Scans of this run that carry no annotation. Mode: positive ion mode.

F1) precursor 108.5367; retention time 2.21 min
98.5127[100] 95.9503[18] 96.8657[13] 96.1665[12]

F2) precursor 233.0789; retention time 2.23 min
233.0807[100] 217.1026[86] 155.0738[50] 217.0809[44] 209.9439[41] 212.0172[41] 140.9957[37] 216.1300[32] 173.0832[28] 197.1149[26] 212.1359[9] 134.9343[5]

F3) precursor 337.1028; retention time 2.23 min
337.0995[100] 331.2179[25] 199.1437[23] 252.0301[23] 258.0430[19] 253.0537[19] 277.8872[19] 319.2973[17] 335.2169[17] 335.2533[15] 277.1487[14] 178.9673[13] 321.1614[12]

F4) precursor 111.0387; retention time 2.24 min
99.0115[100] 91.0546[40]

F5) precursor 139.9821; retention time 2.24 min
139.9791[100] 82.0254[32] 97.9607[31] 116.9678[31] 123.0830[29] 84.9608[20] 96.0750[15]

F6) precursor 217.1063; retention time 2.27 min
217.1033[100] 123.0763[43] 193.9459[43] 123.1226[41] 139.0596[37] 192.9644[36] 145.8307[33] 173.0775[33] 143.9976[32] 174.9740[31] 181.1173[23] 183.0998[23] 199.0567[23] 194.9356[7]

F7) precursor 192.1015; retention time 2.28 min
192.0994[100] 170.9738[26] 167.9795[26] 149.9502[20] 129.9946[7]

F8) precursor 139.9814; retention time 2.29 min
139.9836[100] 109.0046[58] 123.0300[57] 84.9580[46] 98.9529[40] 116.9629[38] 123.0631[25]

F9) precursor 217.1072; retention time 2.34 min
217.1039[100] 129.0511[66] 147.9872[43] 111.0418[37] 195.1326[34] 155.1405[31] 173.0834[30] 87.0421[16] 155.0712[11] 200.0901[4]

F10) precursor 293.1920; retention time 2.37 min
293.1960[100] 202.1081[75] 102.0934[44] 193.1366[31] 123.1292[30] 107.0684[29] 242.1403[29] 103.1089[28] 194.0096[26] 101.0623[24] 226.9500[17] 223.8995[16] 284.1857[15] 192.0018[12]

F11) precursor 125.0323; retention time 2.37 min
125.0343[100] 93.0266[46] 82.0632[44] 106.9944[42] 97.1027[30]

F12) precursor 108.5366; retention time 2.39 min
98.5111[100] 97.5132[34] 87.0050[29] 99.2933[16] 99.2418[10]

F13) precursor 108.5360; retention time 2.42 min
98.5081[100] 86.5069[63] 97.5106[53] 105.5026[5]

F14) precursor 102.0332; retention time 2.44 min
79.0178[100] 88.0210[96] 84.9607[90] 89.0248[43]

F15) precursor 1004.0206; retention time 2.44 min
943.9852[100] 945.0083[59] 84.9625[50] 945.1605[49] 528.0096[46] 660.8368[44] 703.2168[44] 740.8141[41] 401.0658[40] 726.5609[38] 901.9609[38] 499.8409[34] 944.9649[32] 789.3732[31]

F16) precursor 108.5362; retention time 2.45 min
98.5133[100] 89.5076[51] 97.5106[40]

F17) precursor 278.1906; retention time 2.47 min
278.1932[100] 245.1625[64] 219.1152[56] 251.0791[48] 191.0799[47] 182.9114[43] 203.0876[42] 256.9008[37] 189.0409[37] 221.1149[37] 137.0577[36] 175.1422[35] 100.0454[31] 185.0632[31]

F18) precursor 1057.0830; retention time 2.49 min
943.9967[100] 141.1325[50] 674.7120[48] 733.8235[48] 114.1038[46] 138.0790[41] 688.7106[41] 107.9713[40] 132.1156[39] 922.0000[39] 250.1902[37] 940.9825[37] 853.1625[36] 418.7703[34]

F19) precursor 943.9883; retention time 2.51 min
943.9854[100] 863.4188[15] 366.1225[14] 845.9776[14] 284.1287[13] 330.9970[12] 704.5828[12] 814.8776[12] 921.5958[12] 263.8908[11] 482.9502[11] 623.0942[10] 361.8746[9] 636.1683[9]

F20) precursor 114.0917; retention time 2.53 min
114.0918[100] 82.5356[28]

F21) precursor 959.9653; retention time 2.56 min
959.9618[100] 658.9778[30] 957.9802[30] 239.0996[28] 307.1837[23] 253.9334[21] 360.0616[20] 483.4657[20] 859.8124[20] 538.0056[20] 309.1660[19] 336.8711[19] 583.9749[17] 826.9811[17]

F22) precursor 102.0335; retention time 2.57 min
88.0212[100] 88.0353[41] 97.0254[39] 98.0275[37] 84.0779[23] 91.9769[19]

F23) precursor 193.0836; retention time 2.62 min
193.0811[100] 117.0946[77] 103.0766[47] 167.9613[44] 157.0879[43] 153.0528[40] 136.0704[38] 170.9711[27]

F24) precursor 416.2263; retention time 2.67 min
416.2228[100] 216.1234[57] 202.1049[47] 217.1291[21] 159.0600[20] 123.1171[20] 146.0564[18] 202.1368[18] 337.1886[18] 331.2430[17] 220.0638[16] 145.0562[15] 293.6875[14] 167.0223[14]

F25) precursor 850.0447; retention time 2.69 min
807.9948[100] 850.0499[73] 280.0020[31] 392.1738[28] 809.0073[27] 492.0182[26] 248.9215[25] 299.9311[22] 257.9534[21] 606.9583[20] 322.9129[20] 478.9784[20] 809.1334[19] 451.9479[18]

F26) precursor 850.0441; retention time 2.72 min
807.9976[100] 850.0515[81] 676.9877[30] 808.0894[30] 292.9214[27] 236.8303[26] 562.4860[25] 543.9842[25] 557.0208[24] 363.0175[24] 339.9357[23] 507.1429[23] 657.0043[23] 543.9424[22]

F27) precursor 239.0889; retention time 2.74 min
239.0893[100] 197.1315[8] 163.0753[7] 95.0837[7] 210.0244[7] 153.8038[6] 123.1159[6] 224.1166[6] 223.1178[5] 177.0098[5] 228.0203[5] 226.7552[3] 221.9849[2] 160.0945[1]

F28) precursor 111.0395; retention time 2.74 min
88.0241[100] 100.0116[80] 109.1062[74] 91.0337[36]

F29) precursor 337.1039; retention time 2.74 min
170.1688[100] 271.1185[99] 335.1766[91] 321.3179[83] 209.9812[77] 335.2384[74] 319.9972[62] 272.9153[56] 227.1236[52] 252.0330[27]

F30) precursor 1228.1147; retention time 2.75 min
307.1126[100] 922.0094[77] 238.0775[56] 923.0186[50] 308.1154[44] 183.0997[22] 220.0648[22] 1098.8430[21] 999.1929[20] 233.0731[20] 1055.8899[19] 169.0426[19] 301.9346[18] 682.6824[18]

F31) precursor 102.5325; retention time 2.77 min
84.9607[100] 88.0223[89] 97.0282[64]

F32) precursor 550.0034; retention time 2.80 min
526.9885[100] 528.5212[46] 186.0354[35] 337.1025[34] 540.4938[33] 508.3031[32] 532.2113[31] 526.4905[30] 132.1110[29] 335.0420[29] 525.9833[28] 527.4865[27] 538.5083[26] 375.8711[25]

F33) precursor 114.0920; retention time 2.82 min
114.0916[100] 94.0418[13]

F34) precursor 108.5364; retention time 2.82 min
96.0107[100] 86.0066[62] 106.0342[45] 87.0050[24]

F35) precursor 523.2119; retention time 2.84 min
307.1127[100] 238.0793[39] 220.0667[31] 239.0808[19] 503.3172[19] 308.1204[17] 221.0736[13] 486.8463[13] 520.3134[12] 298.0302[11] 433.9330[11] 451.5001[11] 404.0054[11] 242.8647[10]

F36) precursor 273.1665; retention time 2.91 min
273.1643[100] 245.0287[35] 271.1535[33] 255.2370[32] 248.9182[30] 228.9578[28] 252.9333[26] 237.0720[25] 159.0072[23]

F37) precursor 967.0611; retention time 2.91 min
922.0088[100] 677.9741[40] 789.9831[32] 581.1295[30] 965.4054[25] 682.2564[22] 606.7426[21] 761.7370[21] 281.1841[21] 156.9110[20] 376.8506[20] 549.1989[18] 923.0262[18] 924.0049[18]

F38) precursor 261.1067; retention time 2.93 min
242.9946[100] 251.1123[83] 125.0914[81] 225.1684[79] 242.1092[78] 190.9920[71] 201.0895[67] 218.1276[67] 227.1595[67] 224.0124[59] 192.9614[51]

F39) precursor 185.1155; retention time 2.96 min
167.0556[100] 169.1142[69] 163.0129[54] 185.1119[51] 166.9811[43] 99.0596[43] 163.9687[40] 149.0434[39] 168.0580[39] 181.1251[37] 146.9948[34] 164.8098[33] 163.1416[30] 148.9779[16]

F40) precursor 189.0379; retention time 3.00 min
189.0349[100] 167.0552[85] 129.0894[51] 149.0385[49] 162.0119[44] 147.0479[41] 113.0598[39] 149.9354[36] 165.9782[32] 169.0399[32] 167.9819[32] 171.0984[32] 84.9625[30] 125.9823[27]

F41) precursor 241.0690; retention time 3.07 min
241.0652[100] 181.0438[62] 195.1214[34] 159.0685[32] 223.0613[31] 196.9082[30] 125.0980[29] 180.0645[29] 198.9724[29] 223.1266[29] 129.0510[22] 201.1854[21] 164.1163[11]

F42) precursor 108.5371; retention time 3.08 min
98.5103[100] 87.0021[49] 89.9632[38] 100.1926[38] 89.5019[19] 98.6939[16] 75.0934[5]

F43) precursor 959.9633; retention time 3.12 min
959.9681[100] 382.0281[42] 957.9871[34] 158.9697[33] 657.9270[30] 332.1046[29] 373.0436[29] 256.9614[28] 769.9840[27] 860.9088[27] 460.4953[27] 619.0811[25] 236.8609[24] 580.2864[24]

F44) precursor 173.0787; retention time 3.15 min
173.0758[100] 95.0837[34] 84.9588[28] 110.1052[28] 131.0665[25] 131.9259[23] 162.9951[18]

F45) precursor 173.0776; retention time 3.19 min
173.0800[100] 155.0686[39] 115.0960[38] 136.0703[31] 81.0738[29] 111.0773[24] 139.1157[24] 84.9680[20]

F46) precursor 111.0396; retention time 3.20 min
100.0315[100] 98.9982[89] 88.0204[80] 79.0160[70] 97.0242[53] 96.0067[31]

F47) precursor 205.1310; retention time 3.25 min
205.1330[100] 178.1175[23] 173.0411[17] 108.0332[14] 171.1009[14] 89.0416[13] 179.1267[13] 160.9508[13] 196.1251[9]

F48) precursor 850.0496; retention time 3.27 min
807.9993[100] 523.9560[70] 675.9875[68] 809.0067[64] 223.1206[57] 678.9680[50] 347.9913[47] 247.9343[45] 543.9492[45] 569.2576[45] 431.9637[44] 245.9318[42] 847.4636[42] 254.9734[41]

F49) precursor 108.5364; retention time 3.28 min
98.5123[100] 97.5144[37] 105.0110[31] 100.1742[16] 98.6208[14] 98.3485[10] 96.0086[9] 98.8144[9] 99.5350[4]

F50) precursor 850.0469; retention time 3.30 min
807.9953[100] 810.0153[49] 655.9686[47] 233.0853[46] 551.1060[43] 850.0404[43] 357.2379[37] 510.8430[36] 353.0906[33] 342.9405[33] 247.9250[32] 432.9313[32] 405.6972[30] 564.9687[30]

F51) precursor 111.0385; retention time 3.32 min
100.0336[100] 87.0035[94] 99.0122[85] 96.0107[83] 108.0209[80] 107.0211[76] 111.0404[73] 100.0594[29]

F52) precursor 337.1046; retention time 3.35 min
337.1080[100] 279.1429[52] 114.0683[47] 184.1018[40] 335.1803[38] 243.1467[32] 319.2794[32] 300.1687[9]

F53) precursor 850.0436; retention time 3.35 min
807.9972[100] 850.0508[46] 808.9996[31] 494.7604[29] 471.9518[27] 803.0885[26] 342.9148[25] 454.8942[24] 392.2053[23] 449.9596[22] 808.0707[21] 589.2424[20] 812.3996[20] 848.4369[20]

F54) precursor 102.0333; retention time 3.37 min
97.0275[100] 79.0178[55] 84.9588[53] 89.0286[16]

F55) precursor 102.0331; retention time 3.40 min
88.0235[100] 98.0275[57] 91.0242[48] 84.9698[38] 97.0302[17]

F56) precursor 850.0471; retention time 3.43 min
808.0005[100] 809.0020[71] 675.9929[67] 359.9465[44] 235.0988[41] 850.0444[41] 210.9618[38] 695.9814[37] 751.7404[36] 563.9675[32] 320.9296[30] 489.1692[30] 319.9320[29] 660.3257[29]

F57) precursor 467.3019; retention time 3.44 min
458.7762[100] 177.1149[94] 232.1333[72] 439.2414[66] 459.2888[62] 243.1528[60] 208.1273[59] 450.2832[59] 465.2513[58] 240.9537[57] 461.2636[53] 467.3064[53] 133.0833[50] 408.8586[48]

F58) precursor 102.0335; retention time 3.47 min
97.0291[100] 88.0229[65] 79.0159[33] 100.0335[29] 97.1026[13] 97.9468[6] 88.0876[4]

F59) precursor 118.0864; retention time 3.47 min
118.0879[100] 89.4417[11] 116.3535[9] 77.4843[1]

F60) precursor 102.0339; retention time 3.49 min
79.0177[100] 88.0219[82] 91.0280[57] 84.9653[50] 97.0301[45] 100.0275[44] 98.0294[43] 88.0931[14]

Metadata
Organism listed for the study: Homo sapiens
Mass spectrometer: maXis
Preparation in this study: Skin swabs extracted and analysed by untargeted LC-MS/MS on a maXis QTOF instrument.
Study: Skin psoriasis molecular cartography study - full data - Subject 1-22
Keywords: Skin, Psoriasis
